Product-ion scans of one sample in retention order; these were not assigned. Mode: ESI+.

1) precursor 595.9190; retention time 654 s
peakList = [(133.087, 979), (144.076, 1000), (155.097, 254), (166.088, 446), (177.110, 824), (221.142, 307), (265.160, 241), (333.189, 225), (377.219, 468)]

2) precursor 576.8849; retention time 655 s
peakList = [(133.084, 48), (166.087, 61), (177.113, 114), (199.095, 76), (377.217, 44), (569.318, 41), (576.887, 1000)]

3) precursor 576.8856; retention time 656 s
peakList = [(133.086, 111), (144.076, 79), (166.092, 83), (177.113, 163), (188.101, 49), (333.186, 70), (377.216, 76), (569.317, 56), (576.884, 1000)]

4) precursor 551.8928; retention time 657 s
peakList = [(133.085, 754), (144.075, 296), (166.088, 278), (177.112, 1000), (188.103, 282), (221.135, 282), (377.211, 326), (413.280, 371), (441.329, 292)]

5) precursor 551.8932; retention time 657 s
peakList = [(124.080, 218), (133.086, 929), (144.076, 779), (144.104, 294), (166.088, 282), (177.112, 1000), (178.114, 189), (188.104, 192), (221.139, 571), (254.151, 208), (333.186, 241), (377.218, 570), (391.186, 187), (419.220, 310), (481.256, 247), (525.287, 240)]

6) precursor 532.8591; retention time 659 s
peakList = [(133.088, 74), (144.077, 69), (166.090, 77), (177.113, 137), (261.128, 56), (333.187, 82), (419.227, 101), (421.237, 53), (525.292, 119), (532.857, 1000)]

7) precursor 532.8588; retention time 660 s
peakList = [(133.086, 146), (144.075, 82), (177.110, 140), (333.187, 79), (377.216, 102), (525.284, 77), (532.858, 1000)]

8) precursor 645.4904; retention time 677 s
peakList = [(645.322, 6), (645.492, 1000)]

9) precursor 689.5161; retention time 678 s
peakList = [(689.516, 1000)]

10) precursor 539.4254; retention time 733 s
peakList = [(537.570, 58), (539.427, 1000)]

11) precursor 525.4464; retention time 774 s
peakList = [(523.431, 185), (525.448, 1000)]

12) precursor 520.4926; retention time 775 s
peakList = [(227.199, 1000), (228.200, 332)]

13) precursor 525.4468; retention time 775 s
peakList = [(522.607, 22), (523.430, 397), (525.447, 1000)]

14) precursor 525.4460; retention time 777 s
peakList = [(522.597, 48), (523.432, 462), (525.445, 1000)]

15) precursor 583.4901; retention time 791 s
peakList = [(581.475, 39), (583.489, 1000)]

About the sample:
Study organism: Homo sapiens
Mass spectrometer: maXis
Health: no asthma
Material: child mattress dust
Dataset: Mattress Dust
Accession: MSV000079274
